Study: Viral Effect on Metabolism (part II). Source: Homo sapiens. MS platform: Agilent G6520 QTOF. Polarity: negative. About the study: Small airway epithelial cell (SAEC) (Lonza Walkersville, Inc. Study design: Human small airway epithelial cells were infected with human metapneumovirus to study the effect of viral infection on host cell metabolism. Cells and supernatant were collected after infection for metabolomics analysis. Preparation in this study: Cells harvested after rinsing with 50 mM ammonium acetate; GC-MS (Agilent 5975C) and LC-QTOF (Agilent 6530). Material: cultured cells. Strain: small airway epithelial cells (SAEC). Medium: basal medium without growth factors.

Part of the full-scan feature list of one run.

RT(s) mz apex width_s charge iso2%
804 489.284 1.9e3 52 - -
804 515.291 1.4e3 40 - -
804 409.279 8.7e2 7 - -
805 274.052 1.4e3 36 - -
805 529.283 9.4e2 12 - -
805 164.976 8.2e2 11 - -
805 294.901 8.0e2 30 - -
806 489.288 2.0e3 12 - -
806 486.249 8.6e2 11 - -
806 664.336 8.3e2 19 - -
806 388.131 8.3e2 20 - -
806 624.404 8.0e2 23 - -
807 582.368 2.1e3 66 - -
807 365.232 1.3e3 9 - -
807 517.284 1.3e3 42 - -
807 540.320 1.1e3 7 - -
807 347.211 1.1e3 76 - -
807 215.038 9.0e2 29 - -
807 361.190 7.9e2 18 - -
807 327.016 7.9e2 19 - -
808 472.255 1.3e3 49 - -
808 345.088 1.1e3 32 - -
808 391.244 9.4e2 8 - -
809 408.278 1.6e3 6 - -
809 291.102 1.4e3 22 - -
810 194.940 1.3e3 7 - -
810 490.293 8.5e2 29 - -
810 530.298 8.4e2 28 - -
811 488.283 1.6e3 58 - -
811 351.095 9.0e2 41 - -
811 195.034 8.1e2 30 - -
812 345.086 1.1e3 18 - -
813 325.019 2.0e3 48 - -
813 228.932 9.9e2 21 - -
814 474.277 1.1e3 54 - -
814 430.245 9.7e2 77 - -
814 129.092 8.5e2 39 - -
815 174.956 1.4e3 25 - -
815 471.261 1.3e3 26 - -
815 262.073 1.3e3 12 - -
816 325.021 1.5e3 7 - -
816 513.286 1.2e3 116 - -
816 501.276 9.3e2 6 - -
816 625.396 9.2e2 28 - -
816 624.398 8.3e2 17 - -
816 516.292 8.2e2 10 - -
817 591.335 1.5e3 82 - -
817 220.064 1.3e3 64 - -
817 280.983 1.2e3 26 - -
817 450.303 9.6e2 8 - -
817 199.169 8.4e2 43 - -
817 456.256 7.9e2 10 - -
818 476.331 1.5e3 23 - -
818 156.946 1.3e3 22 - -
818 230.991 1.2e3 23 - -
818 334.142 9.5e2 92 - -
818 253.067 8.5e2 16 - -
819 291.099 1.4e3 14 - -
819 194.940 1.3e3 8 - -
819 497.277 1.1e3 18 - -
819 565.317 9.2e2 6 - -
819 665.334 9.2e2 46 - -
819 310.880 8.3e2 22 - -
820 364.236 1.0e3 31 - -
820 155.946 9.8e2 40 - -
820 134.972 9.8e2 15 - -
821 196.995 1.3e3 33 - -
821 404.229 9.1e2 18 - -
821 444.247 8.6e2 14 - -
821 318.150 8.6e2 26 - -
822 470.254 1.5e3 120 - -
822 515.293 1.4e3 37 - -
822 460.303 9.8e2 14 - -
822 228.931 8.1e2 37 - -
823 202.054 2.0e3 107 - -
824 908.053 1.0e3 506 - -
824 347.207 9.7e2 8 - -
824 603.347 8.7e2 88 - -
825 663.351 1.5e3 16 - -
826 417.269 1.3e3 18 - -
826 540.311 1.1e3 39 - -
826 404.233 8.7e2 24 - -
826 495.272 7.8e2 29 - -
827 391.248 1.3e3 107 - -
827 477.321 8.7e2 12 - -
827 431.276 8.7e2 19 - -
828 609.353 1.5e3 78 - -
828 516.297 9.5e2 5 - -
829 220.887 1.8e3 75 - -
830 414.252 1.5e3 301 - -
830 280.982 1.3e3 9 - -
831 194.937 1.3e3 12 - -
831 472.257 9.6e2 45 - -
831 663.349 8.8e2 68 - -
831 198.959 8.7e2 21 - -
831 624.398 8.7e2 9 - -
832 472.247 1.2e3 9 - -
832 583.348 1.0e3 35 - -
832 503.278 9.0e2 19 - -
832 637.346 8.7e2 43 - -
